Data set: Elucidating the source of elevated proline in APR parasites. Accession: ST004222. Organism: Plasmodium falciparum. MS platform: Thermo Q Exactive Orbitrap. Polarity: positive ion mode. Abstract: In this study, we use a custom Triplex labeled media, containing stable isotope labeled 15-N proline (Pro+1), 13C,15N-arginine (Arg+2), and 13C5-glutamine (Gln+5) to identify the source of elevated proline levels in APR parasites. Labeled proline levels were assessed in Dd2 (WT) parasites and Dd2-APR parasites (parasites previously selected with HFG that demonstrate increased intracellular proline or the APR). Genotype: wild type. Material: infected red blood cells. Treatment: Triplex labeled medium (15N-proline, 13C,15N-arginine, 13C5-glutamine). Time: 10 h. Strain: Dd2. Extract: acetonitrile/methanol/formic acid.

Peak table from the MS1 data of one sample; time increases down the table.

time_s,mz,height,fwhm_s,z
493,243.184,5.8e5,3,-
493,245.181,2.3e5,3,-
493,167.013,2.2e5,9,-
494,246.863,2.2e5,2,-
494,88.076,2.6e5,1,-
495,328.112,2.6e5,5,-
495,303.884,3.9e5,2,-
495,77.038,3.8e5,5,-
495,241.102,2.0e5,1,-
496,306.130,8.6e5,6,-
496,154.990,7.0e5,2,-
496,318.793,3.1e5,3,-
496,359.819,2.9e5,3,-
496,305.900,7.9e5,2,-
496,110.020,1.4e6,4,-
496,98.512,1.3e6,3,-
497,209.096,3.5e5,4,-
497,236.957,2.3e5,18,-
497,154.059,7.2e5,5,-
497,217.119,6.0e5,4,1
497,89.507,2.0e5,1,-
497,170.033,8.7e5,7,-
498,276.119,3.7e5,4,1
498,370.176,2.1e5,5,-
498,90.055,9.1e5,4,-
498,77.038,3.8e5,4,-
498,74.096,2.2e5,58,-
498,133.074,5.8e5,4,-
498,114.066,3.3e5,4,-
498,263.147,3.2e5,3,-
499,136.048,8.1e5,5,-
499,113.964,4.3e5,2,-
499,143.959,6.3e5,20,-
499,97.969,2.4e5,9,-
499,145.955,2.4e5,19,-
499,89.507,2.4e5,1,-
499,142.991,2.3e5,18,-
499,104.119,8.4e5,2,-
499,140.996,5.7e5,22,-
499,132.060,4.3e5,2,-
499,104.136,7.6e5,1,1
499,141.984,7.0e5,22,1
499,104.103,4.9e5,4,-
499,304.162,3.9e5,4,-
500,116.972,2.9e5,17,-
501,253.122,5.6e5,4,1
501,104.120,2.2e5,3,-
501,104.097,4.4e5,3,-
501,189.124,2.0e5,4,-
502,163.123,3.0e5,5,-
502,191.067,2.5e5,5,-
503,160.097,4.9e5,4,1
503,142.948,6.7e5,8,-
503,77.038,3.6e5,15,-
503,172.957,3.0e5,2,-
503,324.060,2.9e5,10,1
504,276.897,3.0e5,2,-
504,299.913,2.2e5,2,-
505,146.165,2.9e5,5,-
507,161.970,3.7e5,19,-
507,216.064,3.5e5,4,-
507,238.045,2.1e5,4,-
507,110.020,1.4e6,3,-
507,98.512,1.4e6,2,-
507,172.957,2.5e5,2,-
507,198.088,2.4e5,4,-
508,277.083,6.9e5,5,-
508,303.884,4.8e5,2,-
508,250.178,2.0e5,13,-
509,293.057,2.9e5,4,1
510,330.171,3.2e5,5,2
510,262.165,2.2e5,4,1
511,276.156,2.6e5,4,-
511,303.884,3.7e5,3,-
511,158.962,2.1e5,3,-
512,94.045,1.0e6,2,-
512,262.129,1.6e6,5,1
513,118.065,1.2e6,6,-
513,440.140,2.9e5,11,-
513,73.532,2.3e5,1,-
514,276.897,2.0e5,3,-
514,148.028,2.0e5,6,-
514,138.996,1.5e6,2,-
514,176.128,8.7e5,4,1
514,172.134,6.8e5,5,-
514,179.991,4.5e5,7,-
514,291.977,4.4e5,6,-
514,111.012,2.2e5,5,-
514,293.972,2.0e5,6,-
514,129.020,1.3e6,6,-
514,146.030,1.1e6,6,-
514,94.546,3.3e5,5,-
515,110.522,3.1e5,1,-
515,91.542,3.0e5,5,-
515,83.536,2.3e5,5,-
515,152.033,1.9e5,5,-
515,203.007,9.2e5,8,-
515,192.062,8.2e5,6,-
515,82.014,5.6e5,6,-
515,95.044,4.8e5,5,-
515,89.507,3.9e5,1,-
515,100.024,3.6e5,6,1
515,73.532,3.6e5,2,-
515,316.988,2.2e5,6,-
515,355.981,2.2e5,4,-
515,83.037,2.0e5,6,-
515,268.961,3.7e5,6,1
515,218.984,3.0e5,5,1
515,86.993,2.0e5,6,-
516,328.916,1.4e6,11,-
516,141.051,6.3e5,4,1
516,264.873,6.3e5,11,-
516,318.887,6.2e5,7,-
516,210.197,6.1e5,4,1
516,246.863,3.4e5,11,-
516,282.884,2.9e5,16,-
516,94.547,2.3e5,5,-
516,330.916,2.2e5,17,-
516,200.973,2.1e5,9,-
516,326.921,2.0e5,11,-
516,223.989,6.4e5,5,1
516,170.047,3.9e5,6,-
516,248.088,2.2e5,7,-
516,320.885,2.0e5,5,-
516,256.640,5.6e5,6,2
516,153.040,3.2e5,6,-
516,277.861,2.2e5,5,-
516,285.894,2.2e5,11,-
517,89.507,4.1e5,3,-
517,109.023,2.7e5,6,-
517,99.014,2.6e5,2,-
517,295.871,4.5e5,11,-
517,99.512,3.5e5,11,-
517,139.964,3.3e5,16,-
517,97.969,4.4e5,16,-
517,110.522,3.1e5,4,-
517,149.941,2.2e5,13,-
518,131.975,4.2e5,14,-
518,183.989,3.5e5,16,-
518,289.889,2.3e5,16,-
518,89.507,4.4e5,2,-
518,123.092,4.1e5,9,-
518,99.014,2.0e5,2,-
518,145.050,3.4e5,4,-
519,77.038,3.6e5,2,-
519,85.028,2.8e5,4,-
519,246.172,8.5e5,9,1
520,172.957,1.3e6,12,1
520,121.966,9.2e5,6,-
520,131.930,5.9e5,13,-
520,89.507,5.4e5,1,-
520,97.515,2.6e5,2,-
520,213.960,2.1e5,8,-
521,118.065,1.1e6,5,-
521,77.038,3.8e5,4,-
521,196.181,2.3e5,4,1
521,142.948,1.9e5,6,-
522,111.020,1.1e6,5,-
522,180.990,4.4e5,16,-
522,112.018,3.7e5,11,-
522,181.989,3.3e5,17,-
522,140.962,2.5e5,19,-
522,108.518,2.0e5,5,-
524,257.978,2.6e5,6,-
524,77.038,3.7e5,3,-
525,118.065,1.2e6,6,-
525,90.526,4.1e5,9,-
525,230.114,2.6e5,5,-
526,99.531,8.3e5,9,-
526,273.955,6.1e5,7,-
526,111.039,5.7e5,3,-
526,195.969,4.0e5,15,-
526,129.979,3.4e5,10,-
526,152.947,2.7e5,14,-
526,300.915,2.5e5,9,-
526,255.945,6.0e5,7,1
526,208.040,2.9e5,8,-
526,296.971,2.3e5,6,-
526,214.918,6.1e5,7,-
526,232.929,6.0e5,7,-
526,218.985,4.1e5,14,-
526,162.008,3.4e5,9,-
526,102.970,2.7e5,9,-
527,88.023,2.0e5,3,-
527,185.024,1.0e6,11,-
527,126.990,3.7e5,11,-
527,250.939,2.8e5,7,-
527,79.018,1.9e5,9,-
527,102.034,4.0e5,7,-
527,440.251,2.4e5,5,-
527,138.996,1.6e6,5,-
527,111.039,5.8e5,6,-
527,318.792,4.9e5,4,-
527,359.819,4.5e5,4,1
527,282.905,2.9e5,9,-
527,307.900,2.6e5,18,-
528,177.958,3.3e5,13,-
528,336.803,4.9e5,15,-
528,464.723,2.5e5,3,-
528,350.893,2.1e5,14,-
